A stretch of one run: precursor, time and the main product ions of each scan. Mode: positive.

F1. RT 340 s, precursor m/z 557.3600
strong (>30%): 102.075 133.094 177.122
medium (5-30%): 124.089 134.097 144.086 146.102 155.108 166.100 168.117 221.151 349.203 393.230 437.260 481.289 525.318
weak (<5%): 178.125 188.113

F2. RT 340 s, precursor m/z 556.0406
strong (>30%): 102.075 133.094 144.086 177.123
medium (5-30%): 124.088 131.078 134.098 146.102 155.108 166.099 168.117 178.126 221.151 349.204 393.230 437.260 481.289 525.317

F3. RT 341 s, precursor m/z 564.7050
strong (>30%): 102.074 124.087 133.094 177.122
medium (5-30%): 134.097 146.102 155.107
weak (<5%): 111.079 175.105 221.150

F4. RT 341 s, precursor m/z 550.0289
strong (>30%): 102.074 133.093 177.122
medium (5-30%): 124.088 134.097 146.102 155.108
weak (<5%): 111.079 221.150

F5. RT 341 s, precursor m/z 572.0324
strong (>30%): 102.074 124.088 133.094 144.085 177.122
medium (5-30%): 134.097 146.102 155.107 166.098 168.115 188.113 221.150 393.230 437.258 481.286 525.314 569.344 570.343

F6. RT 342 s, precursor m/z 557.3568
strong (>30%): 102.074 124.088 133.093 177.121
medium (5-30%): 111.079 134.097 144.084 146.101 155.108 166.098 168.114 221.149 349.201 375.218 393.226 437.256 481.288 525.312

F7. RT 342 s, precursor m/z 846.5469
strong (>30%): 133.094 177.121
medium (5-30%): 102.074 117.098 124.087 131.077 134.096 144.085 146.102 155.107 168.115 175.105 178.124 199.136 221.149 265.178 843.514 844.021

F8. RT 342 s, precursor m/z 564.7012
strong (>30%): 102.073 124.087 133.093 177.120
medium (5-30%): 111.078 117.097 131.076 134.096 146.101 155.106 221.148
weak (<5%): 175.104

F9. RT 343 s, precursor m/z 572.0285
strong (>30%): 102.073 124.087 133.092 177.120
medium (5-30%): 131.076 134.096 144.083 146.100 155.105 166.097 168.114 221.147 349.197 393.225 437.254 481.283 525.309 569.339

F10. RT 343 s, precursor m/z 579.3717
strong (>30%): 102.073 124.087 133.093 177.120
medium (5-30%): 134.095 144.083 146.100 155.106 178.123 221.148
weak (<5%): 131.076 175.104

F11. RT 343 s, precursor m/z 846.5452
strong (>30%): 133.092 177.120
medium (5-30%): 102.073 117.096 124.087 131.076 134.096 144.083 146.101 155.106 168.114 175.104 178.124 190.127 199.134 221.148 265.177 844.014

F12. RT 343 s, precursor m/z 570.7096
strong (>30%): 133.092 177.120
medium (5-30%): 102.073 124.086 134.096 144.083 146.100 155.106 166.097 168.114 188.110 190.127 221.147 349.198 393.225 437.254 481.281 525.307

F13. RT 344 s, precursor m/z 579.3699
strong (>30%): 102.072 124.085 133.091 177.118
medium (5-30%): 131.074 134.094 146.099 155.104 221.144
weak (<5%): 175.102

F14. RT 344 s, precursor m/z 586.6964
strong (>30%): 102.072 124.085 133.091 144.081 177.118
medium (5-30%): 134.094 146.099 155.104 166.095 168.111 188.108 221.145 349.194 393.221 437.247 481.275 525.303 584.670

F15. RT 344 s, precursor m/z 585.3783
strong (>30%): 102.072 124.085 133.091 177.118
medium (5-30%): 131.075 134.094 144.081 146.099 155.104 166.095 168.112 188.109 221.145 349.194 393.221 437.248 525.303 569.331

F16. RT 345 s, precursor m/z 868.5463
strong (>30%): 133.091 177.117
medium (5-30%): 102.072 117.096 124.085 131.074 144.082 146.098 155.104 166.096 168.111 175.101 178.121 199.132 221.144 265.172 865.513 866.016

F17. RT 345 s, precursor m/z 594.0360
strong (>30%): 102.071 133.089 177.115
medium (5-30%): 124.083 134.092 146.096 155.102 175.098 221.141
weak (<5%): 131.072

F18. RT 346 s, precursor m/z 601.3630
strong (>30%): 124.083 133.089 144.079 177.115
medium (5-30%): 102.070 134.092 146.096 155.101 166.092 168.109 175.098 178.118 188.106 221.141 393.216 437.242 481.270 525.295

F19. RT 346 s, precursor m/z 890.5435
strong (>30%): 133.089 177.115
medium (5-30%): 102.070 117.093 124.083 131.073 134.092 144.079 146.096 155.102 166.092 168.108 175.099 199.128 221.142 887.513 888.017 888.517

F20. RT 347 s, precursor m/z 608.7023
strong (>30%): 102.069 124.082 133.087 177.113
medium (5-30%): 134.090 144.077 146.094 155.100 168.108 221.138
weak (<5%): 117.092 131.070 166.090 175.096

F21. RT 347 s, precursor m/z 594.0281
strong (>30%): 102.069 124.082 133.087 177.113
medium (5-30%): 111.074 134.090 146.094 155.100 221.138
weak (<5%): 117.093 131.071 168.108 175.096

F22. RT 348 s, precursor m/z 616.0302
strong (>30%): 102.069 133.087 144.077 177.113
medium (5-30%): 124.081 134.089 146.094 155.100 166.091 168.107 188.103 221.139 393.210 437.236 481.261 525.287 614.005 614.338

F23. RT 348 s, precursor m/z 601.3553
strong (>30%): 102.068 124.081 133.087 144.078 177.112
medium (5-30%): 134.090 146.094 155.100 166.090 188.103 199.124 221.139 349.183 393.209 437.235 481.264 569.316 599.660

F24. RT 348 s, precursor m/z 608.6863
strong (>30%): 102.066 124.078 133.083 177.108
medium (5-30%): 131.067 134.086 146.090 155.096 221.132
weak (<5%): 111.070 144.073 168.102 175.091 178.111

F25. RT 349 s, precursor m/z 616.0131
strong (>30%): 133.083 144.073 177.108
medium (5-30%): 102.066 124.078 134.086 146.090 155.095 166.086 168.103 175.092 188.098 221.132 349.174 393.198 437.224 481.248 614.323

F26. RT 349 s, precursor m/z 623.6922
strong (>30%): 102.066 124.078 133.083 177.108
medium (5-30%): 134.086 144.074 146.090 155.095 166.086 175.092 199.120 221.132
weak (<5%): 117.089 131.067 168.103 178.111

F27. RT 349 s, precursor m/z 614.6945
strong (>30%): 124.078 133.083 144.073 177.107
medium (5-30%): 102.066 131.067 146.090 155.095 166.086 168.102 178.110 188.097 221.132 349.175 393.200 437.224 481.248 525.272

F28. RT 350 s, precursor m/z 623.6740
strong (>30%): 102.063 124.074 133.079 177.102
medium (5-30%): 144.069 146.085 155.090 168.097 175.085 221.125
weak (<5%): 111.067 117.084 131.062 134.082 166.080

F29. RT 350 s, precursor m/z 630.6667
strong (>30%): 102.062 133.078 144.069 177.102
medium (5-30%): 124.074 134.082 146.085 155.089 166.080 168.096 188.092 190.108 221.125 393.186 437.209 481.233 628.641 628.976

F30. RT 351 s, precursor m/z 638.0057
strong (>30%): 102.062 124.074 133.079 177.102
medium (5-30%): 134.082 144.068 146.085 155.090 166.080 168.097 175.085 188.092 221.125
weak (<5%): 117.084 131.061 178.105 199.113

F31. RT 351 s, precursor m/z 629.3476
strong (>30%): 102.062 133.079 144.068 177.101
medium (5-30%): 117.085 124.074 134.082 146.085 155.089 166.080 168.097 175.087 188.091 190.110 221.124 393.185 437.209 481.231

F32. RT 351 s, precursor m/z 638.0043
strong (>30%): 102.061 124.072 133.077 177.099
medium (5-30%): 131.060 134.079 144.067 146.083 155.087 166.077 168.093 175.083 221.121

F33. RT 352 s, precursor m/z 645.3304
strong (>30%): 133.077 144.066 177.099
medium (5-30%): 102.061 124.072 134.079 146.083 155.087 166.077 168.094 178.101 188.088 221.121 349.157 393.178 437.203 643.305 643.641

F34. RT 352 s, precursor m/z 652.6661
strong (>30%): 102.061 124.072 133.077 177.099
medium (5-30%): 131.060 134.080 144.067 146.083 155.088 166.077 175.082 178.102 188.089 221.121
weak (<5%): 117.083 168.095 199.110 210.099

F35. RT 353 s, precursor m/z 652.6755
strong (>30%): 102.061 124.072 133.077 177.099
medium (5-30%): 131.060 134.080 144.066 146.082 155.087 166.077 168.093 175.083 188.088 221.120
weak (<5%): 113.052 117.083 178.102 199.109

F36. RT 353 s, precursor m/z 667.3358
strong (>30%): 102.061 133.076 177.098
medium (5-30%): 124.071 134.079 144.066 146.083 155.087 166.077 168.093 175.082 178.101 188.087 199.109 210.099 221.121 232.110
weak (<5%): 117.083

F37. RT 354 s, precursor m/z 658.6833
strong (>30%): 102.060 133.076 144.066 166.077 177.099
medium (5-30%): 124.071 134.079 146.083 155.087 168.093 188.088 210.100 221.121 393.176 437.198 481.223 569.267 613.290

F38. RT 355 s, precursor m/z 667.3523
strong (>30%): 102.061 124.072 133.077 177.099
medium (5-30%): 134.079 144.067 146.084 155.088 166.078 168.094 175.083 178.102 188.088 221.122
weak (<5%): 117.083 131.059 159.090 199.109

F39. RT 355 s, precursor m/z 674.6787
strong (>30%): 102.061 133.077 144.066 177.099
medium (5-30%): 117.082 124.072 134.081 146.083 155.088 166.078 168.095 175.083 188.089 210.100 221.121 393.181 481.223 672.656

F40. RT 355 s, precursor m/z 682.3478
strong (>30%): 133.077 177.099
medium (5-30%): 102.061 124.072 131.060 134.080 144.067 146.083 155.088 166.078 175.083 188.089 199.110 210.101 221.121 232.111
weak (<5%): 168.094 178.102

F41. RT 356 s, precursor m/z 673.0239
strong (>30%): 133.077 144.066 166.077 177.099
medium (5-30%): 102.060 124.072 131.060 134.080 146.084 155.088 168.095 175.086 178.102 188.089 210.099 221.122 265.144 481.226

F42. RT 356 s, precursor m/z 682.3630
strong (>30%): 102.062 124.073 133.077 177.100
medium (5-30%): 131.061 134.080 144.067 146.084 155.088 166.078 168.095 178.101 188.089 221.122
weak (<5%): 117.083 175.083 210.101 265.144

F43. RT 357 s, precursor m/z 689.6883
strong (>30%): 102.061 133.077 144.066 177.099
medium (5-30%): 124.072 134.081 146.084 155.088 166.078 168.095 175.082 188.089 210.101 221.122 437.202 687.335 687.666 688.001

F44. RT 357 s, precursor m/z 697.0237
strong (>30%): 102.061 133.077 177.100
medium (5-30%): 117.084 124.072 134.080 144.067 146.083 155.088 166.078 168.094 175.084 188.090 199.111 210.101 221.122 265.143
weak (<5%): 232.113

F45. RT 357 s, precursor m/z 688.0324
strong (>30%): 124.072 133.077 144.067 177.100
medium (5-30%): 102.062 131.060 146.083 155.087 166.078 168.096 178.102 188.089 190.106 210.101 221.122 232.113 254.121 437.203

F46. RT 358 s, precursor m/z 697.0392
strong (>30%): 102.062 124.073 133.078 177.100
medium (5-30%): 131.062 134.080 144.067 146.084 155.089 166.079 168.096 175.086 178.104 188.090 210.099 221.123
weak (<5%): 117.085 199.112

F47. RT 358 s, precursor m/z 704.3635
strong (>30%): 133.077 144.067 166.079 177.100
medium (5-30%): 102.062 124.073 134.079 146.084 155.089 168.096 175.082 178.104 188.090 210.102 221.124 702.006 702.343 702.678

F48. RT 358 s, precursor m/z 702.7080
strong (>30%): 133.078 144.067 166.078 177.100
medium (5-30%): 102.062 117.083 124.073 146.084 155.089 168.095 175.082 188.090 210.102 221.123 232.113 254.123 435.185 437.205

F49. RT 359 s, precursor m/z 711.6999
strong (>30%): 102.061 124.073 133.078 144.067 177.100
medium (5-30%): 131.062 134.081 146.084 155.088 166.079 168.096 175.084 178.103 188.090 199.112 210.101 221.123 265.147

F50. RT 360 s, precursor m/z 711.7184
strong (>30%): 102.062 124.074 133.078 177.102
medium (5-30%): 117.085 131.062 134.081 144.068 146.085 155.090 159.091 166.079 168.097 175.086 188.091 210.104 221.126 309.170

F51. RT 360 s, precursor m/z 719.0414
strong (>30%): 133.079 144.068 146.085 166.081 177.101 188.091
medium (5-30%): 102.063 124.075 134.080 155.089 168.096 178.104 199.113 210.102 221.125 232.116 717.022 717.351

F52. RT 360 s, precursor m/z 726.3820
strong (>30%): 102.063 124.074 133.078 177.102
medium (5-30%): 111.066 117.085 131.062 134.082 144.068 146.085 155.090 166.080 168.096 175.086 188.092 199.115 210.102 221.123

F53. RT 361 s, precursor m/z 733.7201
strong (>30%): 133.080 144.070 166.081 177.103
medium (5-30%): 102.063 124.075 134.083 146.086 155.092 175.088 188.094 190.111 210.105 221.126 265.149 437.216 731.356 731.706

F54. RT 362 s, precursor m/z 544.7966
strong (>30%): 102.063 124.075 133.080 177.103
medium (5-30%): 131.057 134.080 144.069 146.087 155.091 166.080 168.097 174.065 196.075 210.103 221.126 299.161 300.165 481.237

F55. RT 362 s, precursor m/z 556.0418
strong (>30%): 102.063 124.075 133.079 177.103
medium (5-30%): 134.083 144.070 146.086 155.091 166.081 168.097 174.064 175.084 178.107 188.092 221.125 481.239
weak (<5%): 111.067 437.214

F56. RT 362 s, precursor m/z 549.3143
strong (>30%): 299.161 300.169
medium (5-30%): 102.064 133.080 177.103 301.171 424.238 425.245 426.250 549.318
weak (<5%): 124.074

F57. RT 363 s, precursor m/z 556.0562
strong (>30%): 102.064 124.076 133.080 177.104
medium (5-30%): 111.069 113.056 131.063 134.083 144.070 146.088 147.031 155.091 166.083 168.099 175.086 221.129 233.058 437.216

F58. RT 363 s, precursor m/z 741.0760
strong (>30%): 102.064 124.074 133.080 144.070 166.083 177.103
medium (5-30%): 113.056 117.085 131.065 146.086 155.092 164.098 175.088 188.093 190.114 210.108 221.126 232.116

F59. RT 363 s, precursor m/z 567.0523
strong (>30%): 102.064 124.075 133.080 177.104
medium (5-30%): 117.086 134.083 137.059 144.071 146.086 155.092 166.082 168.099 175.086 190.110 196.076 221.126 481.235 525.263

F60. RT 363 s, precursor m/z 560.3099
strong (>30%): 102.064 133.080 177.103
medium (5-30%): 124.075 131.056 134.082 144.070 146.088 152.054 155.094 166.080 168.099 188.091 210.102 221.127 437.214 481.238 525.261

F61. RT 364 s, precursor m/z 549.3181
strong (>30%): 299.162 300.170
medium (5-30%): 133.080 177.105 301.173 424.240 425.247 426.255 549.320

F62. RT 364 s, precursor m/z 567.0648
strong (>30%): 102.065 124.076 133.081 177.104
medium (5-30%): 134.085 144.072 146.087 155.093 166.083 168.100 174.066 175.085 178.108 188.095 218.090 221.128 393.194 437.210

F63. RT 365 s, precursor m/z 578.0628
strong (>30%): 102.064 124.076 133.081 177.104
medium (5-30%): 131.063 134.081 137.057 144.071 146.088 155.092 166.082 168.099 174.066 188.095 196.077 210.109 221.128 232.120

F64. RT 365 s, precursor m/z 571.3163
strong (>30%): 102.064 124.076 133.081 144.071 177.104
medium (5-30%): 134.085 138.026 146.087 155.093 166.084 178.109 188.095 210.106 221.127 232.122 233.058 349.168 481.246

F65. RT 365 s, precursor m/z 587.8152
strong (>30%): 133.080 177.104 299.125 466.213
medium (5-30%): 102.063 124.076 144.071 146.088 155.093 166.083 221.127 297.110 464.198 465.204 467.217
weak (<5%): 134.084 210.105 232.117

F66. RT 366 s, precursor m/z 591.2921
strong (>30%): 299.125 466.213 467.216
medium (5-30%): 102.064 124.076 133.081 144.070 146.087 177.104 300.130 464.198 465.199 468.222 591.291
weak (<5%): 155.093 166.083 297.110 589.281

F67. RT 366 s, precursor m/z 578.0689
strong (>30%): 102.064 124.077 133.081 177.104
medium (5-30%): 131.058 137.058 144.071 146.089 155.093 166.083 168.097 174.063 175.088 188.094 221.128 393.191 423.227 436.153

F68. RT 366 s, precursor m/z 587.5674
strong (>30%): 133.081 177.105 299.126 466.213
medium (5-30%): 102.063 124.076 144.071 146.087 155.095 166.082 168.099 188.095 210.107 221.128 297.109 406.191 464.195 465.203

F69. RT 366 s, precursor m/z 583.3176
strong (>30%): 102.064 124.075 133.081 177.104
medium (5-30%): 134.088 144.072 146.089 155.094 166.081 168.099 174.067 188.097 210.110 221.129 265.148 331.165 393.186 437.220

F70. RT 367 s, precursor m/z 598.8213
strong (>30%): 102.064 124.076 133.081 144.071 166.082 177.105
medium (5-30%): 146.086 155.095 168.099 178.112 188.093 189.035 199.085 210.110 221.127 232.118 393.190 596.323

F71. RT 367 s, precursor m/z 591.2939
strong (>30%): 299.126 466.213 467.216
medium (5-30%): 102.065 124.075 133.080 144.070 146.087 177.104 300.130 464.199 465.202 468.222 591.293
weak (<5%): 155.091 166.083 301.134 406.196

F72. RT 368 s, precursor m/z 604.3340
strong (>30%): 133.080 144.072 177.104
medium (5-30%): 102.064 117.085 124.076 134.083 146.088 155.092 166.083 188.095 199.082 221.130 251.070 464.199 465.204 525.263 601.639

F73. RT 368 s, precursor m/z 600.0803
strong (>30%): 102.064 133.080 144.070 166.083 177.105
medium (5-30%): 124.076 137.056 146.087 155.093 168.098 175.090 188.093 210.107 218.089 221.126 232.121 265.149 481.241

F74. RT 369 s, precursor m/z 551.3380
strong (>30%): 300.171 301.179 426.259 551.338
medium (5-30%): 133.081 180.097 299.163 302.183 425.251 427.262 549.324
weak (<5%): 144.073 166.082 424.241

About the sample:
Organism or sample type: Homo sapiens
MS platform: maXis
Study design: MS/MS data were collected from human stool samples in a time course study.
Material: stool
Method: maXis instrument, MS/MS
Project: Human Stool Study from Human Stool
MassIVE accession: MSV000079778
